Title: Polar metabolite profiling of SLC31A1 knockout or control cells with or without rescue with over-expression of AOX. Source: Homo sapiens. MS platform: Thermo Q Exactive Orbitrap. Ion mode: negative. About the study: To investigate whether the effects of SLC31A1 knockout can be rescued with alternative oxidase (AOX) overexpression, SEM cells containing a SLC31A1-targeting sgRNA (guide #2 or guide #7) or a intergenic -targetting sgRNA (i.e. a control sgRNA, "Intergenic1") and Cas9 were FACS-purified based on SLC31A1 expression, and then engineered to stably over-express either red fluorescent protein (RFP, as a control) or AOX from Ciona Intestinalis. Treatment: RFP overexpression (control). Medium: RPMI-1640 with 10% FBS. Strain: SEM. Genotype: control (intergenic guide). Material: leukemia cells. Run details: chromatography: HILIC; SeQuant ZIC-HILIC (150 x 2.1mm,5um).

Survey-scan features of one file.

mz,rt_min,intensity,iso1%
323.043,8.22,4.3e5,-
351.038,8.22,4.2e5,-
341.019,8.22,4.1e5,-
148.994,8.22,3.7e5,-
253.057,8.22,3.0e5,4
363.094,8.22,3.0e5,-
166.015,8.22,2.7e5,-
124.988,8.22,2.7e5,-
160.025,8.22,2.7e5,-
469.030,8.22,2.5e5,-
144.002,8.22,2.4e5,-
185.009,8.22,2.1e5,-
381.049,8.22,2.0e5,-
163.080,8.22,1.9e5,-
279.072,8.22,1.8e5,-
98.025,8.22,1.7e5,-
369.013,8.22,1.4e5,-
323.009,8.22,1.4e5,-
199.025,8.22,1.3e5,-
333.028,8.22,1.1e5,-
397.009,8.22,1.0e5,-
304.038,8.22,1.0e5,-
276.988,8.22,9.0e4,-
467.116,8.22,9.0e4,-
561.970,8.22,7.8e4,-
305.052,8.25,1.0e6,-
232.055,8.25,4.9e5,15
127.999,8.25,3.8e5,-
145.026,8.25,3.2e5,-
139.985,8.25,2.9e5,-
110.025,8.25,2.0e5,-
291.053,8.25,1.7e5,-
515.089,8.25,1.5e5,-
563.949,8.25,1.4e5,14
433.062,8.25,1.3e5,-
134.046,8.25,1.1e5,-
424.080,8.25,9.0e4,-
413.021,8.25,9.0e4,-
344.980,8.25,8.8e4,-
244.986,8.25,8.6e4,-
246.057,8.25,8.1e4,-
418.996,8.25,8.1e4,-
275.014,8.25,7.7e4,-
230.987,8.25,7.5e4,-
484.020,8.25,7.0e4,-
135.036,8.27,7.9e5,-
151.004,8.27,5.5e5,-
162.013,8.27,1.8e5,-
234.062,8.27,1.6e5,-
367.089,8.27,1.5e5,-
395.045,8.27,9.8e4,-
286.029,8.27,7.3e4,-
473.052,8.27,6.7e4,-
169.014,8.30,1.1e6,-
201.041,8.30,6.0e5,-
122.025,8.30,4.3e5,-
325.042,8.30,2.4e5,-
193.008,8.30,2.2e5,-
229.036,8.30,2.1e5,-
379.069,8.30,1.9e5,-
351.075,8.30,1.8e5,-
375.075,8.30,1.6e5,-
365.073,8.30,1.6e5,-
307.032,8.30,1.5e5,-
161.036,8.30,1.3e5,-
146.024,8.30,1.3e5,-
361.042,8.30,1.3e5,-
369.003,8.30,1.3e5,-
239.004,8.30,1.1e5,-
321.028,8.30,9.8e4,-
403.069,8.30,9.0e4,-
546.958,8.30,8.5e4,-
535.110,8.30,8.3e4,-
378.074,8.30,7.3e4,-
407.063,8.32,8.2e4,-
431.105,8.32,7.8e4,-
145.062,8.33,6.6e5,-
91.022,8.33,3.8e5,-
135.072,8.33,3.1e5,-
111.020,8.33,1.7e5,-
241.036,8.33,1.3e5,-
330.062,8.33,9.7e4,-
437.074,8.33,9.0e4,-
294.055,8.33,8.8e4,-
264.073,8.33,7.4e4,-
433.100,8.33,6.9e4,-
123.009,8.35,2.4e5,-
174.013,8.35,2.2e5,-
199.171,8.35,1.5e5,-
459.100,8.35,8.9e4,-
495.079,8.35,8.4e4,-
281.249,8.35,7.8e4,-
238.065,8.35,7.6e4,-
371.065,8.35,7.1e4,-
155.000,8.38,1.1e6,-
237.062,8.38,8.7e5,-
135.025,8.38,5.7e5,-
207.051,8.38,1.9e5,-
183.000,8.38,1.8e5,-
185.046,8.38,1.1e5,-
230.987,8.38,8.8e4,-
276.073,8.38,8.5e4,-
275.014,8.38,8.0e4,-
266.999,8.38,7.9e4,-
237.125,8.40,1.3e5,-
255.992,8.40,3.3e5,-
155.035,8.40,3.2e5,-
402.015,8.40,2.0e5,-
159.030,8.40,1.9e5,-
116.035,8.40,1.6e5,-
293.069,8.40,1.1e5,-
222.992,8.40,9.4e4,-
126.020,8.40,9.3e4,-
497.096,8.40,9.3e4,-
269.030,8.40,8.8e4,-
273.062,8.40,7.6e4,-
607.940,8.40,7.6e4,-
350.976,8.40,7.1e4,-
368.090,8.42,8.2e4,-
451.092,8.42,8.1e4,-
145.060,8.43,5.8e5,-
120.999,8.43,2.1e5,-
74.025,8.43,2.1e5,-
231.062,8.43,1.9e5,-
593.101,8.43,1.9e5,-
108.004,8.43,1.8e5,-
233.067,8.43,1.7e5,-
196.055,8.43,1.6e5,-
167.005,8.43,1.4e5,-
172.025,8.43,1.4e5,-
303.466,8.43,9.6e4,-
229.997,8.43,9.4e4,-
353.019,8.43,8.1e4,-
96.009,8.43,7.4e4,-
308.099,8.45,1.8e5,-
168.013,8.45,1.3e6,-
145.020,8.45,1.1e6,-
145.025,8.45,2.4e5,-
165.055,8.45,2.0e5,-
226.018,8.45,1.9e5,-
228.010,8.45,1.7e5,-
397.060,8.45,9.3e4,-
349.019,8.45,7.0e4,-
336.064,8.47,8.1e5,-
369.086,8.47,2.6e5,-
343.034,8.47,1.4e5,-
340.078,8.48,1.4e6,-
118.051,8.48,8.7e5,-
144.969,8.48,5.8e5,-
123.062,8.48,3.0e5,-
137.025,8.48,2.4e5,-
212.002,8.48,2.2e5,-
222.999,8.48,1.6e5,-
345.067,8.48,1.5e5,-
221.067,8.48,1.5e5,-
236.049,8.48,9.1e4,-
100.004,8.48,8.7e4,-
361.058,8.48,8.3e4,-
461.115,8.48,7.6e4,-
303.050,8.48,6.9e4,-
203.020,8.50,1.2e6,-
215.056,8.50,1.7e5,-
127.040,8.50,1.6e5,-
148.022,8.50,1.3e5,-
395.046,8.50,1.0e5,-
355.034,8.50,9.0e4,-
229.997,8.50,8.8e4,-
87.045,8.50,8.5e4,-
382.082,8.50,7.6e4,-
491.105,8.50,7.3e4,-
353.071,8.52,5.3e5,12
331.088,8.52,3.5e5,-
145.022,8.53,1.0e6,-
334.047,8.53,7.4e5,-
163.074,8.53,5.7e5,-
357.068,8.53,5.4e5,-
329.073,8.53,2.3e5,-
269.014,8.53,1.6e5,-
317.051,8.53,1.4e5,-
248.050,8.53,9.4e4,-
366.970,8.53,9.0e4,-
519.102,8.53,8.5e4,-
301.057,8.53,7.9e4,-
267.061,8.53,7.8e4,-
297.048,8.53,6.9e4,-
224.997,8.53,6.7e4,-
221.031,8.55,1.9e5,-
165.048,8.55,1.2e6,-
291.072,8.55,8.3e5,-
165.031,8.55,5.4e5,-
154.062,8.55,5.3e5,-
341.079,8.55,3.6e5,-
142.015,8.55,1.7e5,-
183.007,8.55,1.4e5,-
309.083,8.55,1.3e5,-
199.991,8.55,1.2e5,-
227.202,8.55,1.2e5,-
216.015,8.55,1.2e5,-
289.057,8.55,1.1e5,-
489.088,8.55,1.0e5,-
